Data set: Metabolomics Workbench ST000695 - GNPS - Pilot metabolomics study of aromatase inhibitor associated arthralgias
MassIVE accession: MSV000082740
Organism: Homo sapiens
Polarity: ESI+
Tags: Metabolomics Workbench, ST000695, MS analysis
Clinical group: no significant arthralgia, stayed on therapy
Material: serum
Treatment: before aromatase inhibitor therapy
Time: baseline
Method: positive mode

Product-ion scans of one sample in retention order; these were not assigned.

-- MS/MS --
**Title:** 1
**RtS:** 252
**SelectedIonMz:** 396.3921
59.0626		100
149.0240		44
396.3961		34
379.2117		24
101.0598		14
261.1448		12
113.1351		6
71.0837		5
87.0482		4
361.2231		4
159.1049		3
57.0722		2
379.2452		2
295.1948		2
71.0996		2

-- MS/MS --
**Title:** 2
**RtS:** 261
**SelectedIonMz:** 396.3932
59.0629		100
149.0230		39
396.3961		35
379.2100		22
261.1490		8
101.0590		7
249.0778		6
71.0884		3
121.0311		2
113.1329		2
295.1945		2
55.0563		2
187.1012		1
379.2995		1
361.3448		1
119.0674		1
361.2026		1
57.0721		1

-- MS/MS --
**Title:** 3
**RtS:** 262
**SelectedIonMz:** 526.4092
177.0912		100
327.1800		38
133.0647		16
327.2241		5
87.0478		4
509.3843		4
509.4064		4
133.0821		4
239.1423		3
115.0745		2
89.0581		2
221.1311		2
195.0325		2
343.0143		1
271.2674		1
95.0882		1

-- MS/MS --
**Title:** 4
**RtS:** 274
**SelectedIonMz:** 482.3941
482.3951		100
177.0914		82
283.1718		73
133.0659		30
465.3752		23
133.0854		15
422.3344		8
441.3036		6
89.0613		5
362.3105		5
465.4614		4
195.0356		3
465.1371		3
422.1937		3
115.0808		2
299.0737		2
465.1813		2
465.3438		2
465.3984		2
195.0282		2
177.1123		2
315.2602		2
283.0352		1
440.3320		1

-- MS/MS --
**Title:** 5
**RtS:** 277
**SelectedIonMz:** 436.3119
436.3072		100
376.2881		58
419.3187		15
394.2998		13
275.1637		6
149.0226		6
374.2661		6
419.3630		4
127.1490		3
293.1797		2
419.3852		2
394.3200		2
338.3326		2
279.0501		1
98.9761		1

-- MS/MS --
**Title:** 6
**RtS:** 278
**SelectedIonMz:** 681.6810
344.3486		100
681.6841		29
664.4700		3
621.3102		3
343.3480		2
59.0609		1

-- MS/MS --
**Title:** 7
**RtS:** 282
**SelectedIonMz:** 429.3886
411.3847		100
109.1022		88
393.3737		65
127.1117		16
67.0561		11
383.3327		10
267.2644		8
384.3335		6
249.0632		6
181.0066		5
81.0705		4
165.0894		4
59.0627		4
394.3348		4
69.0729		3
412.2791		3
411.2939		3
394.3951		3
57.0725		2
195.0381		2
429.3872		2
107.0863		2
371.2613		2
179.9994		2
180.9981		2
99.1181		1
123.1213		1

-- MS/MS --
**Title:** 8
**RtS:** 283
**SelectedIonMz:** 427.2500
427.2522		100
410.2893		23
247.0659		19
164.9853		17
179.0033		13
261.0786		6
57.0731		6
101.0588		4
88.0761		1

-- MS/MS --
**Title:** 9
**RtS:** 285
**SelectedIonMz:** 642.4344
625.3245		100
513.1959		15
569.2593		11
512.1962		11
625.4116		10
509.1871		9
621.3157		9
642.4386		8
505.3509		8
453.1267		6
568.2571		5
487.3410		4
223.0515		4
385.2927		4
565.2440		4
456.1310		4
624.3124		3
511.1877		3
457.1300		2
623.3033		2
337.1839		2
239.2349		2
455.1325		2
335.1799		2
279.1153		2
281.1162		2
271.2013		2
280.1117		2

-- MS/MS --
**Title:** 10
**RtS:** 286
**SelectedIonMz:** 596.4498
417.3714		100
596.4503		77
151.0752		42
441.3679		9
543.4729		9
543.3970		8
561.4970		6
579.5023		5
579.4621		3
180.0903		3
579.4193		3
483.3741		3
85.0308		2
175.0773		2
579.4020		2
525.3942		2
561.4283		2
125.1367		1
399.3944		1

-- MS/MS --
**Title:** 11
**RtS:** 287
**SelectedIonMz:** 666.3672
621.3099		100
666.3671		90
509.1825		12
565.2467		8
453.1226		3
433.1545		2
335.1778		2
279.1132		1
223.0519		1
271.2058		1

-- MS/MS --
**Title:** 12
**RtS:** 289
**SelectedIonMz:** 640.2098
623.3146		100
511.1915		25
567.2538		24
510.1889		16
622.3134		14
566.2504		8
455.1277		5
454.1259		5
336.1807		4
223.0513		3
509.1832		3
280.1181		3
337.1836		3
279.1148		3
335.1770		2
272.2083		2
224.0545		2
281.1201		2
453.1202		2
271.2057		2
273.2122		1

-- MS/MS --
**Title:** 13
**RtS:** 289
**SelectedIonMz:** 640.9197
623.3162		100
624.3181		31
511.1915		23
567.2527		17
510.1886		9
512.1959		5
455.1276		4
568.2579		4
454.1273		4
566.2515		4
336.1784		3
223.0513		3
280.1179		3
622.3120		2
337.1831		2
279.1138		2
224.0550		2
272.2097		2
509.1828		2
281.1224		1
335.1764		1
271.2060		1
225.0577		1
456.1367		1
273.2089		1

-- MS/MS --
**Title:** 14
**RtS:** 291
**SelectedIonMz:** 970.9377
621.3127		100
638.3340		24
683.2258		20
565.2572		8
509.1907		7
622.3036		5
970.9409		5
660.3870		5
893.1797		2
660.9058		2
622.3174		2
349.3350		2
453.1136		2
660.4113		2
643.2988		1

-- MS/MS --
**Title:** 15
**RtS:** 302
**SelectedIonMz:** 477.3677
477.3731		100
59.0629		72
445.3662		12
417.1588		8
403.3550		7
113.0950		2

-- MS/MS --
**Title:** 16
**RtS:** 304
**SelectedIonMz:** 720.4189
720.4178		100
184.0740		11
100.1128		10
621.3073		5
703.4783		3
667.4546		3
621.3336		2
186.0785		2
466.3510		1
185.0653		1
59.0653		1

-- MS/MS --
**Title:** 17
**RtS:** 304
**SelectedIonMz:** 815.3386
815.3420		100
195.0361		96
219.1740		30
602.3203		6
774.1653		6
686.3872		6
798.4720		5
574.2536		4
116.9672		3
658.3841		3
630.3259		3
163.1117		3
686.3651		3
524.2697		2
362.1598		2
552.3592		2
798.5287		1
718.4970		1
580.3400		1
798.5021		1
552.3376		1

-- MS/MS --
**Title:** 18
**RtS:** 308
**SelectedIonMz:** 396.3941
59.0631		100
149.0235		68
396.3936		40
379.2109		35
101.0592		13
249.0758		9
261.1463		8
379.3566		8
113.1335		6
119.0743		4
71.0856		3
379.2466		3
187.0909		3
361.2445		3
217.1426		3
57.0708		3
378.3360		2
55.0555		2
159.1062		2
335.9573		2
325.2194		2
121.0370		2
378.2015		2
59.0903		2
267.0865		2
97.0647		2
379.2782		2
336.1855		1

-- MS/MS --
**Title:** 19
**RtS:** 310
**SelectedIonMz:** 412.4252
395.2652		100
59.0632		85
412.4270		48
217.0166		38
395.3851		37
367.3817		31
293.0042		30
218.0241		24
232.9816		24
395.3229		18
395.2327		17
87.0473		17
367.2633		15
367.2828		10
352.0303		10
310.9789		10
352.0493		10
203.1275		9
377.3328		8
310.9999		8
195.0318		8
100.1140		7
117.0899		6
311.0261		6
97.1023		5
250.9933		5
228.2350		5
115.0745		5

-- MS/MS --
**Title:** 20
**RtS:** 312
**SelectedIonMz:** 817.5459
817.5492		100
688.3967		74
632.3345		31
219.1750		19
576.2687		17
744.4550		17
163.1120		8
757.5274		8
697.5249		7
503.2942		7
470.2349		6
800.5240		6
526.2944		5
713.4761		5
638.4533		4
713.5126		3
364.1854		3
179.1071		2
444.2205		2
514.4651		2
195.0381		2
731.5088		1
558.2544		1
582.3559		1
235.1690		1
814.9477		1
526.2704		1
475.2605		1

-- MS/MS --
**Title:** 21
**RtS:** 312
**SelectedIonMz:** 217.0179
217.0162		100
173.0808		12
175.9848		9
155.0699		7
111.0451		5
83.0523		5
98.9762		5
199.0913		4
115.9631		3
113.0611		2
55.0574		2
157.9684		2
101.0600		1
69.0744		1
158.0145		1
133.9702		1
129.0534		1
157.0164		1

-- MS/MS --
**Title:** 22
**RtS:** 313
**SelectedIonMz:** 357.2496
357.2481		100
340.3560		69
348.2435		24
162.9457		22
236.2416		6
274.9641		4
236.9792		4
264.2658		3
59.0623		3
252.1546		3
239.1367		3
118.9207		3
95.0863		3
340.3219		2
135.9179		2
98.0968		2
81.0687		2
180.9772		2
176.9520		2
67.0561		2
254.1509		1
228.1392		1

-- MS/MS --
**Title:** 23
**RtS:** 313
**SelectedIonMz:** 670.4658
519.3706		100
385.2915		70
653.4184		68
653.4563		62
501.3545		35
119.0847		30
625.3979		28
239.2359		21
653.4885		12
385.3188		10
364.1757		8
517.3313		7
517.3538		7
129.0510		5
195.0375		3
135.0808		2

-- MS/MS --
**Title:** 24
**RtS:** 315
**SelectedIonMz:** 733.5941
675.5410		100
184.0725		31
733.5909		21

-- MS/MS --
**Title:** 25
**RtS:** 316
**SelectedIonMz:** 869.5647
675.5442		100
184.0733		23
869.5735		21
697.5395		2
697.5161		2
833.4113		1

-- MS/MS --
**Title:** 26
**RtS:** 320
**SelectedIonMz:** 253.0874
195.0363		100
116.9677		60
59.0631		42
253.0908		10
134.9795		4
152.9863		2
88.9388		2
114.9519		2
193.0089		1

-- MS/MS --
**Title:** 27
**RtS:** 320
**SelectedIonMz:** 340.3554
340.3595		100
59.0632		7
131.0728		5
147.1201		5
323.1984		3
287.0916		3
158.9980		2
59.0516		2
57.0696		2
159.9989		1

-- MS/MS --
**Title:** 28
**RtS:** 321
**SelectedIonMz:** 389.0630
195.0363		100
116.9682		26
371.0547		23
389.0653		7
134.9787		4
152.9878		2
329.0075		1

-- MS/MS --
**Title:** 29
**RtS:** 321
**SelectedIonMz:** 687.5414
687.5420		100
184.0713		43
86.1002		1

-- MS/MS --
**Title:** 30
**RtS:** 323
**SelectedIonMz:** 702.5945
184.0734		100
185.0766		19
684.5519		4
124.9999		3
700.3130		2
86.0973		1

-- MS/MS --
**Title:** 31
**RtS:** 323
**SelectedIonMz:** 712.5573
701.5596		100
184.0723		38
664.4609		38
540.4722		28
664.4921		5
702.5699		4
185.0801		3
500.4738		3
701.5164		2
166.0597		2
541.4598		1

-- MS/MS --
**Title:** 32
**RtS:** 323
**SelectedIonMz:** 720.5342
720.5334		100
621.3416		12
518.4907		12
690.9905		7
500.4815		6
184.0707		4
701.5546		3
680.4306		3
650.4499		2
621.3740		2
262.2535		2
100.1122		2
185.0663		1
185.0765		1
280.2608		1
184.0804		1
370.2568		1

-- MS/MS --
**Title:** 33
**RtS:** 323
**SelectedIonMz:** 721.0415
721.0378		100
500.4861		9
518.4921		6
621.3411		4
680.4330		3
519.4894		3
691.5092		3
501.4820		3
622.3392		2
691.4897		2
262.2496		2
184.0749		2
461.7878		2
701.5639		1
702.5736		1
650.4135		1
661.4745		1
637.4149		1
690.9969		1
370.2550		1
86.1009		1
501.5142		1
346.0024		1
519.5184		1

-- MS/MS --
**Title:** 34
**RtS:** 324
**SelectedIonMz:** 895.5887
701.5573		100
184.0729		20
895.5912		16
683.5541		1

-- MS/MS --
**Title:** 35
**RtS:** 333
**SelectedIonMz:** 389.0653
195.0363		100
116.9678		29
371.0561		17
389.0689		5
134.9779		4
152.9890		2
329.0073		1

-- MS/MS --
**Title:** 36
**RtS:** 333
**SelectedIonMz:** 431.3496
237.0832		100
195.0370		64
167.0704		35
166.0921		12
165.0901		12
116.9684		10
207.0964		9
193.0877		8
177.0900		8
413.3411		8
235.1345		7
179.0735		6
151.0754		6
134.9780		5
135.0787		5
189.0887		5
181.0853		4
179.0928		4
137.0579		4
333.2684		4
184.0678		4
385.3354		3
165.0585		3
178.0997		3
305.2065		3
403.3571		3
203.1104		3
221.1176		2

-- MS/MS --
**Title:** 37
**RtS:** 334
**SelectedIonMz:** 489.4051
489.4000		100
59.0626		14
328.2492		11
195.0372		8
237.0873		8
487.8536		5
295.1377		4
237.0727		2
294.9898		1
127.1236		1

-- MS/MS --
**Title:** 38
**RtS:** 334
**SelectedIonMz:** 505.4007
505.4013		100
59.0619		61
470.3672		9
444.9789		6
470.3811		3
408.3736		2
117.0411		2
59.0838		2
256.7801		2
425.3668		2
408.3408		2

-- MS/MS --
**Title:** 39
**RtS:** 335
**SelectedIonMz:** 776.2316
776.2292		100
371.1035		44
355.0701		40
445.1210		30
184.0731		25
429.0883		21
281.0506		19
503.1087		17
741.1969		12
341.0199		12
297.0854		9
717.4440		8
223.0647		8
266.9980		8
593.4442		5
519.1508		3
415.0377		3
519.1328		2
359.0300		2
221.0848		2
149.0442		2
285.0031		2
299.0667		2
324.9915		2
186.0877		2
268.9848		1
389.1040		1
745.5090		1

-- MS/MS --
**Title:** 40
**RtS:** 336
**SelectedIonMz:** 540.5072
195.0339		100
59.0640		98
523.3875		62
327.1959		37
327.2137		37
522.5064		31
133.0912		8

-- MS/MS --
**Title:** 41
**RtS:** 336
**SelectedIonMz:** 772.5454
772.5518		100
712.5506		15
184.0741		13
529.4910		2
653.4865		2
652.4755		1
711.5505		1
763.5109		1
737.5103		1
650.4312		1

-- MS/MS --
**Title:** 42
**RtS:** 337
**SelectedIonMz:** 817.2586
817.2643		100
800.5298		56
219.1731		43
179.1072		29
470.2328		18
688.3969		16
59.0632		11
744.4453		9
195.0408		8
623.4251		7
799.1097		6
786.5641		6
744.4785		6
566.3580		5
184.0736		5
757.4821		5
711.5533		5
800.4848		5
799.5187		5
698.4491		4
220.1773		4
536.3513		4
234.1929		3
217.1561		2
424.2344		2
576.2570		1
480.2840		1
235.1961		1

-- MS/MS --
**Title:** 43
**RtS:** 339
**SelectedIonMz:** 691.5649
691.5670		100
184.0734		30
185.0762		10
186.0781		5
184.0999		1
86.0987		1
124.9973		1

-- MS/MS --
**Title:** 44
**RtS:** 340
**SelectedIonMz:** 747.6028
747.6013		100
689.5575		71
184.0739		50
729.5784		4
742.5562		3
465.3417		2
491.3644		2
729.6006		2
124.9988		2
685.4749		1
682.4778		1
465.3758		1
60.0867		1

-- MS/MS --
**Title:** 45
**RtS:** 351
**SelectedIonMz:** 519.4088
519.4142		100
59.0631		33
195.0342		12
325.2725		9
405.3622		4
484.3543		3
429.2541		3
116.9657		2

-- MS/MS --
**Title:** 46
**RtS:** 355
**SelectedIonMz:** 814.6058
756.5557		100
814.6089		17
184.0730		13

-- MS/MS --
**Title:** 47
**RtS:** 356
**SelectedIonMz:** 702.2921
184.0724		100
685.5103		18
685.4826		12
125.0037		8

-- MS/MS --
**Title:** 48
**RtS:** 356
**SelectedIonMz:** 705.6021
184.0732		100
185.0762		38
186.0777		16
687.5712		5
124.9994		3
86.0976		1
703.3252		1

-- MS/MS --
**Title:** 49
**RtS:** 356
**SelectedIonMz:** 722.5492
722.5495		100
693.0161		10
502.4999		5
184.0724		5
520.5090		5
682.4640		5
703.5903		2
185.0768		2
462.7939		2
346.0065		1
280.2602		1
186.0767		1
502.5212		1
703.5397		1
693.5207		1
682.4390		1
652.4388		1
280.2779		1
520.5367		1

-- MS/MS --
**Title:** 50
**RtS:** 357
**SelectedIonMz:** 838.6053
780.5561		100
838.6091		15
184.0732		12

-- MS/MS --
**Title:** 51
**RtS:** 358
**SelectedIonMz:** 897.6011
703.5763		100
897.6027		18
184.0733		17
